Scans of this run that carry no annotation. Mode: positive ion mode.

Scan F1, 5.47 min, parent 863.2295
185.012 102
203.023 71
213.008 73
219.018 203
237.028 129
243.018 87
261.029 202
281.070 95
347.081 161
365.091 492
383.101 999
407.101 426
425.112 728
451.091 301

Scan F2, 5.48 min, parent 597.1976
285.040 999
287.055 277
421.165 118

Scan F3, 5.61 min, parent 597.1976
285.040 999
287.055 843
421.165 320
597.197 58

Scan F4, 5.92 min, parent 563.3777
131.107 58
177.089 939
193.120 124
207.099 999
223.131 529
253.141 759
283.153 241
329.194 141
333.953 147
369.227 67

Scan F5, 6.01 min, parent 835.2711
185.012 59
201.007 66
219.018 216
237.029 197
243.018 55
261.028 213
279.039 217
351.111 298
369.122 999
387.133 90
393.122 241
411.133 636
437.112 261
453.145 120

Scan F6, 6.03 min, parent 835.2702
201.007 62
219.018 196
237.028 171
243.017 54
261.028 245
279.039 219
351.112 304
369.122 999
387.133 61
393.122 253
411.133 668
415.116 58
437.112 283
453.145 114

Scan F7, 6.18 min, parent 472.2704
69.071 43
86.097 999
187.148 43
191.106 210
201.164 102
202.167 85
205.159 97
206.163 97
333.987 53
408.335 83
472.270 275

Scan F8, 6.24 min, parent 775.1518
112.136 51
163.039 188
285.040 609
286.047 118
287.055 361
312.243 57
313.069 58
419.078 381
437.088 377
589.275 55
599.119 999
747.646 56
775.162 54

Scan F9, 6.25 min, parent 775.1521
115.838 58
133.146 60
160.115 57
163.039 218
285.040 657
286.048 165
287.056 384
326.012 55
418.009 58
419.076 320
437.088 457
450.719 65
460.108 55
599.119 999

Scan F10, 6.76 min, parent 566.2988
98.972 66
126.982 60
152.056 178
333.988 169
334.028 128
550.510 72
566.298 999

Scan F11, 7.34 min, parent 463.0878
287.055 999
463.088 115

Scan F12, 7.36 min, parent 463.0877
287.055 999
463.088 112

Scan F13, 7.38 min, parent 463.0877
287.055 999
463.087 113

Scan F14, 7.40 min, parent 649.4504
131.107 47
177.088 891
193.120 339
207.099 468
223.130 999
253.141 591
269.172 88
283.152 43
299.183 85
369.223 46

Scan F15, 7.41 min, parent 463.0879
287.055 999
463.088 126

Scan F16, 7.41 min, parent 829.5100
175.988 34
201.803 33
333.206 63
519.294 245
519.520 38
551.283 123
603.299 45
649.036 41
703.408 91
715.170 40
798.528 37
829.507 999

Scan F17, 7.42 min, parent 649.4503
131.107 53
177.088 864
193.120 337
207.099 517
223.130 999
253.141 639
269.172 84
283.152 49
299.183 104
369.226 42

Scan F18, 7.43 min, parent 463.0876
287.055 999
463.088 117

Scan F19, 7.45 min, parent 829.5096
243.083 21
333.205 60
339.146 20
432.525 19
452.667 20
507.851 20
519.294 231
520.041 21
551.282 142
580.029 27
603.295 41
615.291 56
703.401 79
829.507 999

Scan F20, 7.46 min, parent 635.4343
59.050 52
131.107 45
163.073 208
177.089 999
179.104 313
193.120 318
207.099 446
209.115 45
223.130 859
239.126 224
253.141 401
255.156 62
269.171 46
285.167 62

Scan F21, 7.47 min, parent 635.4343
131.107 50
163.073 197
177.089 999
179.104 330
193.120 344
207.099 409
209.115 84
223.130 858
239.125 219
253.141 379
255.157 55
285.166 47
325.198 48

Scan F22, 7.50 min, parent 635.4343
131.107 58
163.073 234
177.089 999
179.104 312
193.120 353
207.099 466
209.115 85
223.130 870
239.125 198
253.141 379
255.157 65
269.171 45
369.225 43

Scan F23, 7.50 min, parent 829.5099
67.056 14
247.193 13
333.204 40
519.294 171
551.285 140
603.294 41
615.291 44
632.250 15
647.322 24
670.355 16
703.402 57
731.451 20
731.581 14
829.508 999

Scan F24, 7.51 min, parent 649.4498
131.107 52
177.088 951
193.120 377
207.099 544
223.130 999
253.141 628
269.172 89
283.151 46
299.183 91
369.225 48

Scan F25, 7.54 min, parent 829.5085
74.886 10
130.947 11
177.037 10
239.023 11
333.204 63
519.293 188
551.283 171
607.829 11
703.406 67
829.507 999

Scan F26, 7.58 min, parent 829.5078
81.070 10
184.072 9
232.025 9
333.204 49
335.258 10
377.973 11
440.686 9
453.211 14
516.768 9
519.294 171
551.283 207
703.407 52
731.434 17
829.507 999

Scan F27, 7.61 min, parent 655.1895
495.152 47
522.135 122
595.169 999
626.151 82
655.188 428

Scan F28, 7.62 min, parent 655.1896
495.153 52
522.135 134
595.169 999
626.150 95
655.187 464

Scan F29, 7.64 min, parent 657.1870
497.150 55
524.132 118
593.925 77
597.167 999
628.149 98
657.186 411

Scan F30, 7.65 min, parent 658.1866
525.129 174
594.925 86
597.167 44
598.169 824
626.156 45
629.149 84
658.183 999

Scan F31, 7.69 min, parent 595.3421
287.055 93
294.077 75
449.234 249
451.252 117
465.270 158
467.283 999
469.258 83
487.309 106
492.275 74
494.294 135
508.307 42
510.324 467
531.299 46
535.262 478

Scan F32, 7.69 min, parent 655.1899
463.267 103
522.137 57
591.927 89
595.169 999
626.150 75
637.601 62
655.188 590

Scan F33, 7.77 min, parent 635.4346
59.050 42
131.107 69
163.073 248
177.089 999
179.104 328
193.120 320
207.099 397
209.115 120
223.130 815
239.125 177
251.125 47
253.141 411
255.157 51
325.198 43

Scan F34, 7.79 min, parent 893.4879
385.185 169
425.177 524
551.280 149
569.292 155
585.289 334
607.309 170
625.323 492
647.340 159
649.320 510
665.352 299
689.349 540
717.384 492
735.393 999
847.443 290

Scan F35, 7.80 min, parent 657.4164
509.307 542
595.380 999
657.422 100

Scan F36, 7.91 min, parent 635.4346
163.073 235
177.089 949
179.104 323
193.120 293
207.099 407
209.115 123
223.130 999
239.125 257
253.141 486
255.156 89
269.171 63
285.168 81
325.199 52
369.224 76

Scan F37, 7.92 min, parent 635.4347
163.073 203
177.089 940
179.104 308
193.120 333
207.099 432
209.115 126
223.130 999
239.125 215
253.141 615
255.157 117
269.172 86
285.167 79
325.198 62
369.222 66

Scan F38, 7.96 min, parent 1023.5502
347.095 737
363.090 752
463.142 476
713.336 490
755.348 604
785.386 450
809.407 479
827.404 745
839.437 557
867.435 823
879.470 470
937.477 725
977.510 999
1023.547 904

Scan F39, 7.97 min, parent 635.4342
163.073 195
177.089 963
179.104 327
193.120 317
207.099 491
209.115 128
223.130 999
239.125 207
253.141 553
255.157 95
269.172 57
285.167 62
325.199 62
369.225 80

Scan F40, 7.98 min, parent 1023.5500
713.334 239
755.347 250
787.374 380
827.404 331
851.405 393
867.437 292
891.434 600
897.445 278
919.470 361
931.467 281
937.477 913
959.499 346
977.509 999
1023.547 515

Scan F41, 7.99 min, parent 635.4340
131.107 51
163.073 232
177.089 999
179.104 279
193.120 333
207.099 443
209.115 106
223.130 832
239.125 153
251.126 46
253.141 402
255.157 56
269.171 46
369.225 55

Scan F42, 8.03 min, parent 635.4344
131.107 60
163.073 228
177.089 999
179.104 311
193.120 352
207.099 445
209.115 103
223.130 849
239.125 177
253.141 303
255.157 48
325.198 60
575.263 44

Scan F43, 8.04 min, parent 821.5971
59.050 47
131.107 63
177.089 612
193.120 999
207.099 56
209.151 115
223.130 597
239.162 190
309.204 48

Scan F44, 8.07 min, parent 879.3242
460.226 424
492.252 464
505.224 123
519.240 159
520.248 999
531.240 294
559.234 135
560.243 151
591.261 870
592.268 302

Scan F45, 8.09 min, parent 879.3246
460.226 471
492.252 467
505.225 133
519.240 155
520.248 999
531.240 254
559.236 169
560.242 140
591.261 957
592.269 322
747.425 47

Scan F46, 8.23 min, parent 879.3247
460.227 347
461.235 47
492.252 337
505.224 134
515.246 58
519.237 162
520.247 817
531.240 410
559.234 164
591.261 999
592.270 245
879.321 41

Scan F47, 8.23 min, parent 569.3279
423.233 999
509.306 100
569.327 749

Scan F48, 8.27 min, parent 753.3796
177.088 45
205.123 59
354.754 40
381.186 134
673.960 47
753.381 999

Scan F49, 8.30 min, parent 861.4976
371.168 365
533.271 377
551.285 551
585.290 397
625.320 861
665.352 656
689.351 519
705.381 995
717.385 565
729.385 420
735.393 573
757.411 389
775.425 999
815.457 739

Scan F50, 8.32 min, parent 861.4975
425.177 412
533.274 314
551.284 365
625.320 360
649.318 887
665.352 458
689.352 791
717.382 432
729.382 664
735.392 749
745.414 307
769.412 434
775.425 694
815.456 999

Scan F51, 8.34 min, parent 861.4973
425.178 608
533.272 131
551.284 152
607.309 107
609.288 999
647.341 102
649.320 650
665.353 397
689.351 900
717.384 438
735.393 957
775.423 322
815.455 459
861.502 241

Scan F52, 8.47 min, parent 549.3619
131.107 52
163.073 361
177.089 980
179.104 101
193.120 105
207.099 999
209.115 100
223.130 444
239.125 270
253.141 836
269.136 179
283.152 115
315.178 127
369.225 63

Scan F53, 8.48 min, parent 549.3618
163.073 331
177.088 999
179.104 71
193.120 100
207.099 909
209.115 86
223.130 464
239.125 257
253.141 937
269.136 210
283.151 132
315.179 160
325.200 44
369.225 44

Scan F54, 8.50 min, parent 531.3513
59.050 41
131.107 43
177.089 999
193.120 202
207.099 378
223.130 456
253.141 354

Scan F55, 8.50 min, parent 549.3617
131.107 63
163.073 342
177.089 947
179.104 131
193.120 94
207.099 999
209.115 78
223.130 496
239.126 226
253.141 820
255.156 45
269.136 193
283.152 124
315.177 139

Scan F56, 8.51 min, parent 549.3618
131.107 54
163.073 352
177.088 997
179.104 96
193.120 101
207.099 999
209.115 97
223.130 487
239.125 265
253.141 795
269.137 174
283.151 108
315.178 123
369.223 44

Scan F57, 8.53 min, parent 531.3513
131.107 50
177.089 999
193.120 235
207.099 407
223.130 472
253.141 350

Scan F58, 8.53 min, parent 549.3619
59.050 55
163.073 312
177.088 989
179.104 94
193.120 65
207.099 999
209.114 76
223.130 530
239.125 241
253.141 724
269.135 150
283.152 138
315.178 127
369.225 63

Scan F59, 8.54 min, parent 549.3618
131.107 57
163.073 251
177.088 903
179.103 96
193.119 102
207.099 999
209.115 94
223.130 407
239.125 213
251.126 46
253.141 743
269.135 147
283.151 97
315.177 107

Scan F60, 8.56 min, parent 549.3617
59.050 49
163.073 371
177.089 957
179.103 63
193.120 75
207.099 999
209.115 82
223.130 440
239.125 238
253.141 734
269.135 145
283.151 122
315.179 150
369.225 69

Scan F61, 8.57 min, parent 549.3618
131.107 71
163.073 347
177.088 999
179.104 114
193.120 84
207.099 930
209.115 90
223.130 485
239.125 286
253.141 846
269.136 153
283.151 157
315.177 131
369.227 55

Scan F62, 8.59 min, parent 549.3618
163.073 310
177.088 923
179.104 73
193.120 103
207.099 999
209.114 85
223.130 434
239.125 235
253.141 790
269.135 160
283.152 160
315.178 119
334.049 54
334.087 133

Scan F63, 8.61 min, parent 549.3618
163.073 355
177.089 999
179.105 115
193.120 80
207.099 936
209.115 59
223.130 521
239.125 235
253.141 734
269.135 140
283.152 139
315.178 133
334.047 82
334.086 129

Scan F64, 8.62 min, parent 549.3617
163.073 267
177.088 999
179.104 71
193.120 88
207.099 767
209.115 97
223.130 434
239.125 184
253.141 810
269.136 178
283.152 139
315.177 120
334.055 81
334.095 137

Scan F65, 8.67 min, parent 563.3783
131.107 49
177.089 995
193.120 110
207.099 999
223.130 631
253.141 690
283.152 240
299.183 66
329.194 200
334.082 63
369.226 44

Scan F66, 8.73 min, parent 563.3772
177.089 999
193.120 115
207.099 886
223.130 580
253.141 744
283.152 253
329.192 211
334.089 173
348.950 40
369.228 46

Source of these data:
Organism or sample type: Monarda punctata
Instrument: Orbitrap Fusion
Sample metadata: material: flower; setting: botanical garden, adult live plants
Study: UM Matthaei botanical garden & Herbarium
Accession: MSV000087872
